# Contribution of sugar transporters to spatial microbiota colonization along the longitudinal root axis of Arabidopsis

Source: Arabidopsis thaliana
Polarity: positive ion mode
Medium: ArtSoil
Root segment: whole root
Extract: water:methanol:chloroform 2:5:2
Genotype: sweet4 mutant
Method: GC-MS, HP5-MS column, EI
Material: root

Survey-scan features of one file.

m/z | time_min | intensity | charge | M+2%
301.1 | 16.50 | 7.3e3 | 1 | 13
202.0 | 16.50 | 7.2e3 | - | -
216.0 | 16.50 | 2.9e3 | - | -
230.1 | 16.50 | 2.8e3 | - | -
218.1 | 16.50 | 5.4e3 | - | -
204.1 | 16.54 | 1.9e4 | - | -
293.1 | 16.55 | 4.8e3 | 1 | 20
157.1 | 16.59 | 8.9e3 | 1 | -
139.1 | 16.59 | 3.3e3 | - | -
155.1 | 16.59 | 4.0e3 | - | -
97.0 | 16.60 | 3.2e3 | - | -
229.1 | 16.60 | 3.1e3 | - | -
319.1 | 16.64 | 1.6e4 | 1 | 18
205.1 | 16.64 | 8.8e3 | - | -
295.1 | 16.68 | 3.0e3 | - | -
221.1 | 16.68 | 6.5e3 | 1 | 16
126.0 | 16.70 | 7.5e3 | - | -
111.1 | 16.70 | 3.9e3 | - | -
157.1 | 16.70 | 1.2e4 | 1 | 11
139.1 | 16.70 | 6.1e3 | 1 | 17
155.1 | 16.70 | 5.4e3 | - | -
229.1 | 16.70 | 5.0e3 | 1 | -
97.1 | 16.70 | 4.7e3 | - | -
83.0 | 16.70 | 3.6e3 | - | -
316.1 | 16.70 | 2.8e3 | - | -
324.1 | 16.72 | 2.7e3 | 1 | 15
218.1 | 16.75 | 5.3e3 | - | -
221.0 | 16.78 | 3.2e3 | - | -
361.2 | 16.83 | 5.9e3 | 1 | 18
157.1 | 16.86 | 1.0e4 | 1 | -
97.1 | 16.86 | 6.3e3 | - | -
83.1 | 16.86 | 5.3e3 | - | -
111.1 | 16.86 | 3.6e3 | - | -
139.1 | 16.86 | 3.6e3 | - | -
337.2 | 16.86 | 2.0e4 | 1 | -
262.2 | 16.86 | 1.0e4 | 1 | -
82.1 | 16.86 | 7.3e3 | - | -
150.1 | 16.86 | 7.0e3 | - | -
178.1 | 16.86 | 5.6e3 | - | -
68.0 | 16.86 | 5.0e3 | - | -
229.1 | 16.86 | 4.7e3 | - | -
155.0 | 16.86 | 4.6e3 | - | -
94.0 | 16.86 | 4.5e3 | - | -
136.1 | 16.86 | 4.5e3 | - | -
220.2 | 16.86 | 4.1e3 | - | -
164.1 | 16.86 | 3.7e3 | - | -
124.1 | 16.86 | 3.3e3 | - | -
84.0 | 16.89 | 4.0e3 | - | -
98.0 | 16.89 | 3.5e3 | - | -
264.2 | 16.89 | 3.0e3 | - | -
117.0 | 16.90 | 1.9e4 | - | -
185.0 | 16.90 | 3.2e3 | - | -
151.1 | 16.90 | 3.2e3 | - | -
314.3 | 16.91 | 1.3e4 | 1 | 10
262.2 | 16.91 | 9.0e3 | 1 | -
164.1 | 16.91 | 3.8e3 | - | -
337.2 | 16.91 | 1.8e4 | 1 | -
81.1 | 16.91 | 1.6e4 | - | -
67.1 | 16.91 | 1.5e4 | - | -
96.1 | 16.91 | 1.0e4 | - | -
121.1 | 16.91 | 8.6e3 | - | -
94.1 | 16.91 | 7.5e3 | - | -
150.1 | 16.91 | 7.2e3 | - | -
136.1 | 16.91 | 5.6e3 | - | -
110.1 | 16.91 | 5.4e3 | - | -
178.1 | 16.91 | 5.4e3 | - | -
123.0 | 16.91 | 4.7e3 | - | -
163.1 | 16.91 | 4.4e3 | - | -
220.1 | 16.91 | 4.1e3 | - | -
159.1 | 16.91 | 3.1e3 | - | -
129.0 | 16.91 | 1.7e4 | - | -
95.1 | 16.91 | 1.7e4 | - | -
93.0 | 16.91 | 1.1e4 | - | -
80.0 | 16.91 | 9.0e3 | - | -
108.1 | 16.91 | 9.0e3 | - | -
135.1 | 16.91 | 8.5e3 | - | -
145.0 | 16.91 | 8.4e3 | - | -
109.1 | 16.91 | 7.8e3 | - | -
122.1 | 16.91 | 5.0e3 | - | -
173.1 | 16.91 | 4.5e3 | - | -
119.0 | 16.91 | 4.4e3 | - | -
243.0 | 16.91 | 3.8e3 | - | -
116.0 | 16.91 | 3.1e3 | - | -
137.1 | 16.91 | 3.0e3 | - | -
106.0 | 16.91 | 3.0e3 | - | -
177.0 | 16.91 | 2.7e3 | - | -
107.0 | 16.92 | 8.3e3 | - | -
91.0 | 16.92 | 7.4e3 | - | -
187.1 | 16.92 | 3.2e3 | - | -
357.1 | 16.93 | 2.7e3 | - | -
199.1 | 16.93 | 3.4e3 | - | -
339.3 | 16.94 | 1.6e4 | 1 | -
222.1 | 16.94 | 3.4e3 | - | -
178.1 | 16.96 | 2.9e3 | - | -
337.2 | 16.96 | 1.2e4 | 1 | -
202.1 | 16.96 | 5.4e3 | - | -
262.1 | 16.96 | 1.2e4 | 1 | -
305.1 | 16.96 | 6.6e3 | - | -
221.1 | 16.96 | 4.6e3 | - | -
172.0 | 16.96 | 4.0e3 | - | -
